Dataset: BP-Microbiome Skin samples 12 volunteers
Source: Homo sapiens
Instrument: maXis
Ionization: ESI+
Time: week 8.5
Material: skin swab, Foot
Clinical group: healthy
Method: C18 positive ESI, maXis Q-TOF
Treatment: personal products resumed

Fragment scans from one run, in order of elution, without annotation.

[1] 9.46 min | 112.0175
92.9446 = 477; 97.0090 = 704; 98.0023 = 738; 109.0187 = 1000

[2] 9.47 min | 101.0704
100.0835 = 192; 101.0700 = 1000; 101.1064 = 150

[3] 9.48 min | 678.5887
90.9751 = 248; 119.0868 = 252; 138.9054 = 234; 145.1024 = 234; 173.1494 = 212; 175.1011 = 270; 178.1208 = 212; 215.1416 = 248; 221.1519 = 261; 226.9484 = 266; 227.1962 = 563; 255.2359 = 1000; 256.2308 = 216; 269.2451 = 212; 281.2064 = 221; 297.2807 = 230; 301.2157 = 221; 301.8060 = 293; 309.2665 = 284; 311.1257 = 248; 311.2870 = 252; 343.7799 = 288; 352.8027 = 270; 365.7647 = 275; 366.0005 = 252; 404.7210 = 261; 415.9197 = 248; 417.2425 = 261; 424.3340 = 288; 440.2050 = 284; 442.8660 = 221; 507.4489 = 261; 607.4019 = 216; 675.5060 = 266; 677.0104 = 288; 678.5858 = 311

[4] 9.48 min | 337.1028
122.8805 = 44; 165.0966 = 177; 200.8597 = 316; 242.8477 = 228; 254.8739 = 353; 261.1485 = 427; 276.3404 = 316; 300.8087 = 471; 319.2538 = 493; 337.1055 = 1000

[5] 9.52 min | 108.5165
91.3244 = 98; 99.4045 = 98; 106.7214 = 1000; 108.5166 = 1000

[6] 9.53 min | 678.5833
87.0442 = 257; 99.0758 = 217; 113.0624 = 222; 115.0731 = 248; 147.1089 = 196; 159.1360 = 274; 175.9493 = 217; 184.8833 = 244; 215.1243 = 213; 218.9227 = 413; 227.2020 = 900; 232.0654 = 187; 241.2119 = 230; 253.2169 = 213; 255.1503 = 291; 255.2350 = 1000; 256.2565 = 230; 267.1096 = 196; 279.2365 = 274; 285.8192 = 217; 289.2069 = 252; 289.2306 = 230; 299.2594 = 235; 342.8372 = 244; 361.3604 = 200; 369.3553 = 230; 390.7581 = 283; 395.3655 = 283; 442.2849 = 196; 447.6905 = 191; 513.3102 = 230; 607.3974 = 235; 639.1689 = 252; 675.4549 = 222; 675.5272 = 239; 678.5875 = 491

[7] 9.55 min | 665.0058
82.9409 = 444; 101.0923 = 453; 115.1128 = 966; 147.0148 = 547; 157.1160 = 444; 158.9603 = 461; 173.1555 = 1000; 175.1300 = 453; 202.7631 = 479; 226.9492 = 453; 227.1940 = 735; 231.1941 = 581; 243.1762 = 701; 244.1816 = 692; 255.1659 = 564; 255.2262 = 496; 269.2520 = 496; 272.1974 = 547; 284.8078 = 718; 289.2367 = 470; 290.9775 = 632; 299.7407 = 513; 301.2260 = 479; 302.8307 = 564; 313.2824 = 453; 329.2336 = 470; 347.8056 = 461; 362.9397 = 461; 363.9685 = 530; 366.2819 = 752; 430.9261 = 504; 446.7201 = 496; 500.8114 = 479; 611.1163 = 487; 658.4913 = 479; 658.9650 = 615

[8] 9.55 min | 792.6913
132.9858 = 375; 158.9628 = 346; 186.8806 = 375; 197.1187 = 412; 221.1518 = 404; 235.9547 = 331; 265.1796 = 471; 267.9743 = 331; 271.1927 = 368; 281.2547 = 427; 283.2609 = 1000; 297.2748 = 353; 301.1328 = 331; 306.8972 = 331; 309.2839 = 331; 311.2891 = 515; 313.3070 = 390; 338.9865 = 331; 342.7816 = 485; 351.8809 = 427; 355.1402 = 368; 361.2278 = 434; 467.7210 = 338; 476.8541 = 331; 488.7791 = 360; 508.3492 = 346; 623.4628 = 647; 626.7446 = 360; 643.4172 = 338; 647.9788 = 404; 678.7079 = 338; 730.4874 = 463; 749.2400 = 478; 784.0588 = 382; 789.5068 = 331; 792.6830 = 603

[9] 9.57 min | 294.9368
90.9761 = 240; 158.9629 = 399; 168.0343 = 219; 225.9104 = 301; 226.9500 = 1000; 227.9468 = 339; 248.8982 = 279; 251.1804 = 273; 293.1655 = 240

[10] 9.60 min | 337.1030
80.9451 = 382; 195.1169 = 464; 208.9063 = 491; 268.8763 = 127; 304.9949 = 191; 325.0982 = 409; 337.1039 = 1000

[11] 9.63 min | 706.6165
87.0423 = 166; 95.0859 = 180; 132.9904 = 177; 184.9724 = 127; 199.1391 = 133; 226.9544 = 136; 233.0293 = 145; 237.9653 = 180; 255.2326 = 589; 269.2433 = 281; 270.2540 = 151; 282.2909 = 154; 283.0429 = 148; 283.0663 = 133; 283.2612 = 1000; 284.2613 = 399; 285.8829 = 130; 310.8313 = 145; 326.7675 = 169; 348.8409 = 166; 368.7745 = 172; 370.9117 = 151; 391.7999 = 192; 397.2689 = 133; 408.8147 = 136; 415.2794 = 139; 420.8114 = 169; 451.2263 = 145; 574.4849 = 136; 590.8336 = 166; 591.5104 = 130; 622.4125 = 136; 659.1906 = 180; 669.4558 = 346; 704.6307 = 148; 706.6105 = 479

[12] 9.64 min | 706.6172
168.0346 = 115; 175.1277 = 132; 190.0221 = 173; 206.8832 = 140; 209.1972 = 148; 211.0386 = 137; 220.1571 = 126; 226.9458 = 154; 233.8650 = 124; 237.9749 = 261; 240.8788 = 110; 247.8334 = 121; 248.9394 = 124; 255.2316 = 681; 269.2480 = 541; 283.2625 = 461; 284.2669 = 162; 300.9782 = 132; 323.3022 = 190; 331.7280 = 170; 347.2801 = 148; 415.2841 = 118; 420.8692 = 143; 477.8454 = 162; 502.9591 = 154; 540.7047 = 135; 572.4579 = 135; 649.3219 = 126; 669.4498 = 110; 669.4858 = 214; 670.5098 = 121; 686.4482 = 110; 688.6375 = 143; 690.5796 = 115; 704.6392 = 132; 706.6165 = 1000

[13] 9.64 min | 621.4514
123.1144 = 126; 140.0703 = 104; 147.1187 = 175; 158.9632 = 104; 168.0424 = 126; 170.9307 = 126; 184.8871 = 146; 210.1991 = 156; 212.0970 = 116; 216.9244 = 101; 218.9229 = 101; 231.2003 = 148; 247.0048 = 123; 282.8194 = 104; 304.9402 = 81; 311.1754 = 109; 314.2832 = 91; 320.3315 = 141; 391.8045 = 91; 413.3661 = 136; 414.3651 = 114; 418.2346 = 94; 433.3340 = 141; 446.7156 = 94; 450.7373 = 123; 452.8882 = 116; 478.2931 = 175; 505.3427 = 101; 530.7933 = 123; 575.1389 = 138; 602.8696 = 106; 618.4843 = 114; 618.6005 = 131; 619.4474 = 133; 619.4849 = 136; 621.4503 = 1000

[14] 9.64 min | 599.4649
110.0724 = 183; 133.0892 = 186; 135.1151 = 220; 141.1688 = 217; 147.1139 = 133; 158.9607 = 130; 162.9963 = 128; 177.1646 = 125; 189.1654 = 145; 190.8973 = 194; 200.9559 = 154; 215.1332 = 159; 226.9503 = 125; 231.0854 = 151; 258.1953 = 125; 258.8986 = 174; 260.9434 = 159; 282.8662 = 145; 294.9251 = 154; 310.2748 = 142; 323.1593 = 136; 352.8108 = 162; 353.8010 = 186; 362.9320 = 209; 384.8470 = 139; 384.8783 = 180; 400.7522 = 133; 411.3618 = 1000; 411.8518 = 197; 412.3628 = 354; 446.3376 = 122; 470.9305 = 174; 555.8609 = 130; 592.9337 = 171; 597.4588 = 122; 597.5123 = 128

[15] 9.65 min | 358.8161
163.0764 = 565; 184.8866 = 435; 190.8974 = 528; 190.9221 = 370; 202.8966 = 324; 210.9145 = 426; 233.0236 = 426; 236.0712 = 537; 268.3036 = 537; 306.9570 = 435; 315.0872 = 194; 328.8412 = 306; 346.1917 = 333; 357.1970 = 343; 357.2421 = 1000

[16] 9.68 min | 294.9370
80.9451 = 172; 90.9750 = 225; 117.1572 = 105; 145.1190 = 167; 158.9637 = 402; 226.9514 = 1000; 227.0291 = 201

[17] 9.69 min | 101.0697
101.0183 = 547; 101.0714 = 1000; 101.4144 = 642

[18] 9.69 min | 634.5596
106.9514 = 170; 152.0442 = 134; 158.9628 = 237; 171.1174 = 120; 177.1138 = 141; 184.8911 = 115; 192.9017 = 146; 215.0598 = 108; 226.9544 = 206; 227.1992 = 428; 228.2168 = 182; 241.2115 = 132; 253.8686 = 108; 255.2293 = 1000; 256.2319 = 110; 269.2481 = 134; 280.2336 = 122; 281.9200 = 120; 294.9423 = 112; 298.2762 = 124; 300.8671 = 124; 322.8440 = 112; 327.2597 = 115; 392.8745 = 115; 395.3688 = 112; 420.7851 = 115; 421.7944 = 112; 466.7324 = 115; 497.3159 = 117; 504.7650 = 156; 517.8686 = 115; 522.8433 = 124; 539.9639 = 134; 550.8837 = 122; 632.5858 = 144; 634.5685 = 309

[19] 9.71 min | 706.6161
111.1196 = 107; 114.1280 = 125; 127.1458 = 103; 173.1859 = 93; 175.1431 = 127; 177.1430 = 133; 200.9442 = 95; 207.0172 = 125; 234.0074 = 97; 246.2331 = 101; 252.7297 = 89; 253.2261 = 89; 255.2301 = 246; 256.2317 = 103; 257.2469 = 115; 268.8308 = 109; 269.2425 = 181; 281.2410 = 167; 282.9225 = 111; 283.1666 = 101; 283.2612 = 1000; 283.3171 = 99; 284.2659 = 280; 301.2225 = 131; 309.2804 = 91; 327.3174 = 115; 410.0656 = 125; 410.8590 = 103; 470.3344 = 133; 495.9340 = 111; 564.4653 = 91; 607.4752 = 103; 612.9114 = 151; 672.6928 = 115; 704.6028 = 163; 706.6175 = 412

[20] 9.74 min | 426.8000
90.9746 = 1000; 101.0566 = 420; 147.0102 = 233; 147.1163 = 327; 184.8793 = 373; 190.8973 = 427; 203.1090 = 300; 207.1406 = 260; 226.9548 = 213; 233.1419 = 53; 236.2453 = 260; 243.2014 = 320; 244.8442 = 300; 252.8756 = 400; 258.9017 = 213; 259.8815 = 393; 296.8674 = 260; 311.7577 = 213; 324.9127 = 273; 344.9389 = 307; 345.7516 = 453; 347.7914 = 260; 358.8896 = 253; 409.4064 = 273; 422.6533 = 200; 425.2894 = 293

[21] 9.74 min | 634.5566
185.8876 = 298; 189.1161 = 234; 227.1988 = 564; 228.2084 = 277; 247.2391 = 287; 252.8756 = 314; 255.2255 = 1000; 265.1089 = 255; 281.2435 = 261; 284.8121 = 324; 295.2597 = 287; 296.8674 = 330; 297.2805 = 309; 297.3197 = 261; 298.9811 = 261; 299.2527 = 420; 309.3125 = 239; 315.3025 = 292; 320.2994 = 266; 342.7713 = 542; 357.0466 = 255; 367.3830 = 287; 374.2314 = 261; 374.8278 = 266; 416.9346 = 234; 418.7917 = 372; 430.9104 = 351; 500.7367 = 298; 505.7851 = 239; 528.6290 = 234; 540.4504 = 261; 564.4865 = 516; 566.4803 = 250; 568.8011 = 298; 632.4073 = 245; 634.5574 = 420

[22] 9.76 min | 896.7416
90.9772 = 317; 181.9488 = 323; 183.2059 = 279; 183.2328 = 377; 205.1085 = 284; 216.9214 = 279; 226.9488 = 301; 242.9194 = 290; 255.2382 = 290; 268.8444 = 273; 283.2598 = 1000; 284.2682 = 486; 306.8908 = 268; 310.2859 = 301; 316.8718 = 273; 362.9270 = 306; 389.9022 = 262; 393.8731 = 301; 456.8269 = 344; 473.1592 = 279; 488.7097 = 312; 493.6841 = 312; 562.4750 = 306; 573.3477 = 273; 597.4442 = 290; 608.6824 = 301; 633.5728 = 273; 814.5499 = 301; 818.5776 = 257; 824.6177 = 394; 852.8511 = 301; 859.8496 = 317; 887.0399 = 301; 894.7188 = 273; 895.1581 = 312; 896.7286 = 339

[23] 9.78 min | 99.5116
97.0070 = 898; 99.5097 = 1000

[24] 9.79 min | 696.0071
99.0778 = 727; 115.1105 = 585; 117.0925 = 528; 158.9605 = 490; 168.0345 = 490; 173.1509 = 1000; 174.1581 = 632; 175.1364 = 472; 184.8914 = 519; 190.9048 = 538; 232.1775 = 547; 248.1995 = 528; 264.8466 = 547; 269.7283 = 557; 281.2433 = 481; 284.2586 = 528; 303.8890 = 604; 330.2015 = 453; 330.2593 = 849; 336.7688 = 490; 348.2882 = 566; 361.7574 = 425; 369.0040 = 538; 390.7778 = 557; 443.8124 = 528; 446.7195 = 453; 562.4717 = 462; 565.6995 = 490; 602.8594 = 434; 676.5974 = 509; 685.4167 = 594; 685.9932 = 472; 687.9955 = 613; 693.5332 = 755; 694.4780 = 472; 696.0123 = 745

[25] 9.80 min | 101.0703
100.0835 = 193; 101.0705 = 1000

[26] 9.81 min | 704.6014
99.0777 = 310; 102.0702 = 405; 115.0709 = 421; 213.1750 = 325; 216.9270 = 333; 232.8989 = 333; 252.8784 = 500; 253.2105 = 365; 267.2298 = 341; 279.2198 = 333; 281.2455 = 1000; 282.2465 = 468; 283.2624 = 714; 284.2661 = 611; 307.1412 = 468; 323.2589 = 524; 336.9364 = 349; 370.7740 = 349; 400.8431 = 405; 410.7828 = 659; 413.3857 = 357; 417.0640 = 532; 431.2873 = 341; 471.3312 = 397; 506.6970 = 476; 536.7957 = 325; 538.6627 = 428; 538.7873 = 421; 558.7793 = 397; 559.7290 = 349; 640.6422 = 405; 661.2955 = 317; 662.6356 = 325; 684.4902 = 373; 701.6141 = 397; 702.5330 = 325

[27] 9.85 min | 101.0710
100.5137 = 713; 101.0720 = 1000

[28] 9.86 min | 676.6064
99.0799 = 211; 117.0952 = 228; 141.0578 = 237; 216.9202 = 267; 230.9586 = 216; 255.1474 = 190; 255.2296 = 530; 256.2415 = 185; 269.2471 = 228; 283.2625 = 564; 284.2730 = 207; 297.2732 = 250; 315.1861 = 198; 317.1373 = 250; 324.8125 = 241; 335.3005 = 216; 336.1784 = 224; 342.8708 = 207; 342.9334 = 207; 361.9242 = 271; 371.2954 = 259; 374.8780 = 224; 432.8170 = 220; 446.7279 = 216; 455.0697 = 250; 473.8256 = 233; 525.2477 = 319; 542.7824 = 198; 548.7130 = 267; 560.7557 = 271; 563.3290 = 297; 587.9005 = 181; 608.8867 = 241; 648.3650 = 259; 673.5042 = 315; 676.5970 = 1000

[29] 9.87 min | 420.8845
90.9749 = 1000; 94.0037 = 184; 174.9332 = 272; 184.8890 = 380; 186.8893 = 63; 208.9160 = 310; 216.9222 = 823; 216.9450 = 108; 218.9231 = 677; 226.9485 = 76; 227.0658 = 120; 283.2176 = 95; 338.9947 = 272; 352.8073 = 247; 352.9492 = 310; 353.8013 = 146; 373.8204 = 272; 400.7444 = 177; 419.0688 = 285

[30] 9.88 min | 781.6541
89.0572 = 333; 107.9677 = 477; 157.0989 = 417; 216.9187 = 356; 226.9530 = 394; 227.2003 = 674; 234.0719 = 424; 238.9175 = 417; 250.8755 = 371; 255.1412 = 409; 255.2331 = 1000; 255.2682 = 402; 256.2315 = 598; 257.2317 = 485; 269.2588 = 333; 272.7047 = 432; 281.2504 = 394; 307.8983 = 523; 308.8898 = 409; 312.8506 = 349; 333.1273 = 371; 337.1269 = 371; 369.9025 = 507; 374.2126 = 402; 437.1333 = 349; 468.3760 = 333; 518.9974 = 432; 539.9426 = 333; 546.7368 = 371; 597.4106 = 402; 600.7778 = 356; 615.4257 = 417; 696.4960 = 402; 732.0485 = 371; 778.6595 = 371; 779.6810 = 349

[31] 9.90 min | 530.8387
85.1058 = 209; 86.0916 = 205; 89.0570 = 186; 140.0677 = 178; 158.9637 = 213; 176.0390 = 213; 184.8900 = 426; 190.9219 = 159; 195.1755 = 209; 200.9596 = 190; 215.9123 = 178; 226.9488 = 1000; 227.9530 = 151; 233.1751 = 178; 284.8118 = 151; 294.9282 = 167; 296.8603 = 128; 296.8980 = 93; 316.8538 = 143; 323.9385 = 81; 326.9007 = 140; 343.7726 = 147; 346.7871 = 163; 353.7932 = 147; 357.9184 = 217; 403.2629 = 147; 419.1861 = 240; 465.1540 = 109; 487.8878 = 66; 489.8130 = 151; 513.8058 = 143

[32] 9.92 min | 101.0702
89.3104 = 28; 101.0695 = 1000

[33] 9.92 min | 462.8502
90.9732 = 347; 127.1458 = 881; 128.0417 = 627; 158.9704 = 475; 225.9103 = 390; 226.9520 = 1000; 227.0052 = 102; 244.9496 = 542; 245.0834 = 127; 284.8350 = 373; 296.8669 = 365; 317.9124 = 271; 320.8505 = 263; 320.9004 = 305; 326.8716 = 313; 326.9039 = 788; 341.9981 = 237; 352.2054 = 365; 358.9380 = 195; 369.8135 = 441; 378.0052 = 297; 392.7841 = 305; 414.7649 = 297

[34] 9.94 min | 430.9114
90.9761 = 298; 113.8606 = 116; 116.0475 = 123; 158.9650 = 313; 159.0556 = 45; 160.9643 = 101; 164.9025 = 132; 169.1908 = 98; 177.0875 = 94; 184.8894 = 107; 216.9240 = 92; 226.9494 = 1000; 226.9962 = 47; 227.0050 = 116; 227.9499 = 116; 228.9624 = 161; 294.9333 = 186; 316.9596 = 25; 321.6737 = 63; 362.9210 = 87; 364.9211 = 98; 429.3777 = 74

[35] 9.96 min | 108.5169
86.9366 = 54; 89.9465 = 91; 89.9597 = 71; 90.9448 = 62; 95.0297 = 129; 96.0928 = 39; 97.0118 = 225; 98.0131 = 1000; 98.0868 = 50; 99.0105 = 61; 100.0119 = 105; 101.0125 = 105; 103.0910 = 59; 104.9930 = 59; 106.0175 = 102

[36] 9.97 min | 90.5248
78.9985 = 72; 79.0185 = 255; 87.0052 = 31; 88.0225 = 1000; 88.0747 = 31; 89.0232 = 35

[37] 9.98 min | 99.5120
78.9597 = 59; 79.0174 = 372; 79.9982 = 66; 84.9462 = 61; 87.0033 = 244; 88.0032 = 290; 88.0224 = 1000; 89.0033 = 156; 89.0794 = 64; 91.0055 = 71; 97.0091 = 750; 97.0278 = 736; 98.0077 = 257

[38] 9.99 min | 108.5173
74.9396 = 198; 79.0197 = 293; 86.0067 = 240; 87.0038 = 240; 89.9371 = 262; 89.9597 = 270; 90.9486 = 160; 95.0103 = 202; 95.0316 = 213; 96.0068 = 259; 97.0069 = 262; 98.0119 = 1000; 98.9590 = 175; 98.9887 = 194; 99.0065 = 217; 100.0318 = 255; 100.0596 = 262; 100.9570 = 186; 107.0125 = 217

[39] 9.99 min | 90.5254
76.9325 = 28; 79.0172 = 335; 79.9378 = 29; 80.0391 = 20; 87.9740 = 50; 88.0027 = 130; 88.0231 = 1000; 88.0822 = 26; 89.0025 = 158

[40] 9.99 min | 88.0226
74.9403 = 349; 79.0144 = 365; 88.0229 = 1000
